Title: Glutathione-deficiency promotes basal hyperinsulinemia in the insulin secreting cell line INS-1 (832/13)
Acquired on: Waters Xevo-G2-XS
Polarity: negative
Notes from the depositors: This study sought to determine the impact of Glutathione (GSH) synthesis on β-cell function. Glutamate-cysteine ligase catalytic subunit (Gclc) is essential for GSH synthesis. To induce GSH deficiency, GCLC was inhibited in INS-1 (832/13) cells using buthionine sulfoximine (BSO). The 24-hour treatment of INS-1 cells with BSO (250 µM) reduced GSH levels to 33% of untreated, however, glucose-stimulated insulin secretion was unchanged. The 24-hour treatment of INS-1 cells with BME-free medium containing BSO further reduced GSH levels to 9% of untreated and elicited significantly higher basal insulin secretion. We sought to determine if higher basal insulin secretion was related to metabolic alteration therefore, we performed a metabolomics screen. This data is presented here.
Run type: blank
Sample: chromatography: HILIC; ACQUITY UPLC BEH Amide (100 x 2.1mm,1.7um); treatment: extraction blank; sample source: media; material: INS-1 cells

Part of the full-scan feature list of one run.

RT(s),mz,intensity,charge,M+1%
33,319.226,1.7e4,-,-
33,501.321,1.4e4,-,-
33,125.095,1.3e4,-,-
33,152.034,1.1e4,-,-
33,364.160,9.5e3,-,-
33,181.024,8.0e3,-,-
33,684.356,7.6e3,-,-
33,667.530,7.2e3,-,-
33,347.163,7.1e3,-,-
33,505.275,4.8e3,-,-
33,521.279,4.6e3,-,-
34,597.391,4.0e4,1,31
34,253.217,2.3e4,-,-
34,391.237,2.2e4,-,-
34,279.231,2.1e4,-,-
34,223.133,1.8e4,-,-
34,397.105,1.7e4,-,-
34,235.074,1.7e4,-,-
34,124.990,1.6e4,-,-
34,96.958,1.5e4,-,-
34,308.132,1.0e4,-,-
34,368.316,1.0e4,-,-
34,471.226,8.5e3,-,-
34,383.027,6.6e3,-,-
34,581.310,5.0e3,-,-
34,179.106,4.8e3,-,-
34,395.387,4.5e3,-,-
34,160.038,4.0e3,-,-
34,893.494,4.0e3,-,-
34,517.238,3.9e3,-,-
34,154.062,3.0e4,-,-
34,373.044,2.3e4,1,33
34,457.248,1.7e4,1,31
34,593.160,1.3e4,1,40
34,182.056,1.1e4,-,-
34,551.296,5.7e3,-,-
34,506.249,5.5e3,-,-
34,364.285,4.8e3,-,-
34,395.149,4.1e3,-,-
34,579.324,3.7e3,-,-
34,193.086,1.5e4,-,-
34,317.249,1.3e4,-,-
34,194.937,1.0e4,-,-
34,153.017,9.8e3,-,-
34,439.237,8.7e3,-,-
34,314.104,7.3e3,-,-
34,705.408,6.8e3,-,-
34,422.191,5.7e3,-,-
34,176.928,5.6e3,-,-
34,485.073,4.1e3,-,-
34,513.222,3.7e3,-,-
34,144.045,4.8e4,1,10
34,136.016,3.2e4,-,-
34,213.184,2.5e4,1,14
34,105.016,1.9e4,-,-
34,219.029,1.4e4,-,-
34,398.137,8.3e3,-,-
34,566.310,7.2e3,-,-
34,537.489,6.7e3,-,-
34,74.989,6.4e3,-,-
34,430.146,6.4e3,-,-
34,321.243,6.3e3,-,-
34,78.964,5.2e3,-,-
34,403.245,4.9e3,-,-
34,789.430,4.4e3,-,-
34,433.009,4.2e3,-,-
34,366.301,4.1e3,-,-
35,154.946,4.7e4,-,-
35,613.336,2.6e4,1,35
35,493.229,2.6e4,1,32
35,419.300,2.6e4,-,-
35,196.025,2.4e4,-,-
35,135.043,2.4e4,-,-
35,409.269,1.3e4,-,-
35,381.028,1.3e4,1,32
35,442.217,1.2e4,-,-
35,653.302,1.2e4,1,40
35,441.214,1.0e4,-,-
35,515.212,7.4e3,-,-
35,423.265,6.9e3,-,-
35,285.113,6.1e3,-,-
35,225.184,5.5e3,-,-
35,294.179,4.7e3,-,-
35,425.255,3.9e3,-,-
35,420.145,3.7e3,-,-
35,313.149,4.2e4,1,18
35,232.925,4.0e4,-,-
35,172.956,4.0e4,-,-
35,501.132,2.1e4,1,36
35,150.001,2.1e4,-,-
35,254.905,1.7e4,-,-
35,177.995,1.7e4,-,-
35,179.070,1.5e4,-,-
35,389.341,8.0e3,-,-
35,595.171,5.1e3,-,-
35,509.455,4.2e3,-,-
35,455.236,4.2e3,-,-
35,173.955,4.0e3,-,-
35,199.169,3.6e4,1,13
35,469.305,2.9e4,1,34
35,271.225,2.2e4,-,-
35,196.993,2.1e4,-,-
35,369.164,1.8e4,-,-
35,256.958,1.7e4,-,-
35,76.969,1.6e4,-,-
35,214.913,1.3e4,-,-
35,212.223,1.1e4,-,-
35,579.288,8.2e3,1,61
35,314.873,8.1e3,-,-
35,119.975,6.1e3,-,-
35,143.049,5.7e3,-,-
35,338.195,5.3e3,-,-
35,215.072,4.5e3,-,-
35,495.439,4.1e3,-,-
36,305.081,4.6e4,-,-
36,94.979,3.6e4,-,-
36,269.246,3.3e4,-,-
36,461.246,2.7e4,1,34
36,119.015,1.2e4,-,-
36,182.044,1.1e4,-,-
36,353.194,8.3e3,-,-
36,481.421,6.9e3,-,-
36,233.923,6.5e3,-,-
36,234.923,6.0e3,-,-
36,467.408,5.8e3,-,-
36,685.369,4.2e3,1,68
36,292.889,3.8e3,-,-
36,323.128,4.4e4,1,24
36,110.974,2.5e4,-,-
36,367.357,1.5e4,-,-
36,355.154,1.4e4,-,-
36,638.455,1.2e4,1,47
36,183.138,9.2e3,-,-
36,453.392,7.4e3,-,-
36,319.195,3.9e3,-,-
36,249.151,4.7e4,1,15
36,857.460,3.8e4,1,36
36,349.144,3.5e4,1,27
36,499.308,2.3e4,1,29
36,687.337,1.5e4,1,41
36,333.166,9.9e3,-,-
36,361.143,8.5e3,1,39
36,439.377,6.6e3,1,29
36,353.343,6.6e3,-,-
36,332.674,6.3e3,-,-
36,428.271,4.1e3,-,-
37,332.169,3.9e4,1,23
37,218.097,3.2e4,1,19
37,331.263,2.9e4,-,-
37,339.326,1.7e4,-,-
37,427.260,1.1e4,-,-
37,337.309,8.9e3,-,-
37,651.339,8.8e3,-,-
37,198.038,6.3e3,-,-
37,318.152,6.2e3,-,-
37,410.158,5.9e3,-,-
37,645.325,5.5e3,1,41
37,663.403,3.3e4,1,42
37,297.279,2.3e4,1,17
37,665.352,2.2e4,1,42
37,146.964,2.1e4,-,-
37,309.279,1.7e4,-,-
37,442.125,1.4e4,-,-
37,295.263,1.3e4,1,16
37,373.180,1.3e4,-,-
37,307.262,9.8e3,-,-
37,425.362,8.6e3,-,-
37,661.388,7.5e3,-,-
37,679.371,6.7e3,1,54
37,539.247,6.3e3,-,-
37,467.266,6.3e3,-,-
37,205.159,6.2e3,-,-
37,161.912,6.2e3,-,-
37,530.253,4.4e3,-,-
37,134.894,4.2e3,-,-
37,403.190,4.1e3,-,-
37,393.228,3.6e4,1,23
37,299.025,2.6e4,-,-
37,609.485,1.4e4,1,45
37,605.484,1.3e4,-,-
37,407.351,1.0e4,-,-
37,425.131,1.0e4,-,-
37,901.483,9.3e3,1,44
37,411.345,7.7e3,-,-
37,611.500,6.5e3,-,-
37,603.474,6.0e3,-,-
37,607.472,5.7e3,-,-
37,650.495,5.3e3,-,-
37,475.227,5.0e3,-,-
37,633.484,5.0e3,-,-
37,470.213,4.8e3,-,-
37,266.080,4.6e3,-,-
37,513.414,4.4e3,-,-
38,365.265,2.8e4,-,-
38,895.772,1.9e4,1,60
38,891.742,1.2e4,1,52
38,893.761,1.1e4,1,56
38,657.502,9.6e3,1,43
38,363.250,5.6e3,-,-
38,674.491,5.4e3,-,-
